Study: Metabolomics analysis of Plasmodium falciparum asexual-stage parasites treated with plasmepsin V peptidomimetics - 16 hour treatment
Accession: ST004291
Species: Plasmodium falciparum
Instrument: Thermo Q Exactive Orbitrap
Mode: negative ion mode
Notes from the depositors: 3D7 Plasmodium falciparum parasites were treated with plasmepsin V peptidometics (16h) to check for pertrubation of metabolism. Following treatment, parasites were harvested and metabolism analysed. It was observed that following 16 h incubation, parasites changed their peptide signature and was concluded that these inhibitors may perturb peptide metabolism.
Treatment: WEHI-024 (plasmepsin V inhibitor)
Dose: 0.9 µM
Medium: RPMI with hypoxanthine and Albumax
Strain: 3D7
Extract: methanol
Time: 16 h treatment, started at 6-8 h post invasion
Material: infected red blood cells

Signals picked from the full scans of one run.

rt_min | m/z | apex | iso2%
15.98 | 660.646 | 7.3e4 | -
15.98 | 772.620 | 6.7e4 | -
15.98 | 848.539 | 5.8e4 | -
16.00 | 740.502 | 2.9e5 | -
16.00 | 317.058 | 2.5e5 | -
16.00 | 466.716 | 2.0e5 | -
16.00 | 114.936 | 9.2e4 | -
16.00 | 384.771 | 8.7e4 | -
16.00 | 786.549 | 7.8e4 | -
16.00 | 237.124 | 7.2e4 | -
16.00 | 317.147 | 6.9e4 | -
16.00 | 366.759 | 5.4e4 | -
16.01 | 198.924 | 3.1e5 | -
16.01 | 572.707 | 2.3e5 | -
16.01 | 648.620 | 1.4e5 | -
16.01 | 550.659 | 1.2e5 | -
16.01 | 154.934 | 9.4e4 | -
16.01 | 746.598 | 8.2e4 | -
16.01 | 310.794 | 7.7e4 | -
16.01 | 290.837 | 5.3e4 | -
16.03 | 310.813 | 3.3e5 | -
16.03 | 236.881 | 2.1e5 | -
16.03 | 434.794 | 1.4e5 | -
16.03 | 748.581 | 1.1e5 | -
16.03 | 544.702 | 1.1e5 | -
16.03 | 136.999 | 8.3e4 | -
16.03 | 410.769 | 7.9e4 | -
16.03 | 290.849 | 6.8e4 | -
16.03 | 506.746 | 6.4e4 | -
16.03 | 922.475 | 6.4e4 | -
16.03 | 387.118 | 6.1e4 | -
16.04 | 94.981 | 3.5e5 | 25
16.04 | 446.725 | 3.3e5 | -
16.04 | 364.781 | 2.7e5 | -
16.04 | 178.916 | 2.0e5 | -
16.04 | 482.703 | 2.0e5 | -
16.04 | 584.637 | 1.8e5 | -
16.04 | 582.658 | 1.6e5 | -
16.04 | 620.616 | 1.4e5 | -
16.04 | 334.838 | 1.4e5 | -
16.04 | 116.947 | 1.2e5 | -
16.04 | 208.894 | 1.1e5 | -
16.04 | 213.908 | 9.2e4 | -
16.04 | 713.476 | 9.1e4 | -
16.04 | 116.976 | 9.0e4 | -
16.04 | 157.941 | 8.7e4 | -
16.04 | 542.723 | 8.6e4 | -
16.04 | 113.024 | 7.3e4 | -
16.04 | 858.499 | 6.9e4 | -
16.04 | 484.703 | 6.1e4 | -
16.04 | 208.903 | 6.1e4 | -
16.04 | 720.576 | 5.9e4 | -
16.04 | 276.989 | 5.4e4 | -
16.04 | 683.611 | 5.4e4 | -
16.04 | 370.834 | 5.3e4 | -
16.06 | 270.859 | 3.4e5 | -
16.06 | 368.835 | 3.4e5 | -
16.06 | 406.791 | 3.2e5 | -
16.06 | 444.747 | 2.7e5 | -
16.06 | 214.892 | 2.5e5 | -
16.06 | 546.681 | 2.4e5 | -
16.06 | 330.802 | 2.0e5 | -
16.06 | 412.748 | 1.8e5 | -
16.06 | 618.636 | 1.4e5 | -
16.06 | 502.692 | 1.4e5 | -
16.06 | 580.680 | 1.3e5 | -
16.06 | 684.599 | 1.1e5 | -
16.06 | 754.568 | 9.6e4 | -
16.06 | 784.557 | 9.5e4 | -
16.06 | 656.592 | 9.4e4 | -
16.06 | 292.923 | 9.2e4 | -
16.06 | 466.812 | 7.5e4 | -
16.06 | 160.974 | 7.0e4 | -
16.06 | 608.683 | 6.8e4 | -
16.06 | 658.589 | 6.8e4 | -
16.06 | 597.659 | 5.5e4 | -
16.06 | 958.446 | 5.3e4 | -
16.08 | 330.880 | 3.4e5 | -
16.08 | 508.726 | 2.4e5 | -
16.08 | 474.752 | 1.4e5 | -
16.08 | 448.726 | 1.2e5 | -
16.08 | 98.974 | 1.2e5 | -
16.08 | 504.769 | 1.0e5 | -
16.08 | 538.669 | 9.3e4 | -
16.08 | 512.706 | 9.2e4 | -
16.08 | 174.918 | 9.0e4 | -
16.08 | 290.804 | 8.6e4 | -
16.08 | 468.715 | 8.5e4 | -
16.08 | 366.779 | 8.5e4 | -
16.08 | 256.862 | 7.6e4 | -
16.08 | 346.770 | 6.5e4 | -
16.08 | 682.619 | 5.7e4 | -
16.08 | 228.848 | 5.3e4 | -
16.08 | 196.951 | 5.2e4 | -
16.09 | 134.047 | 2.7e5 | -
16.09 | 136.924 | 2.2e5 | -
16.09 | 741.504 | 9.5e4 | -
16.09 | 820.532 | 8.2e4 | -
16.09 | 782.574 | 8.0e4 | -
16.09 | 722.563 | 7.6e4 | -
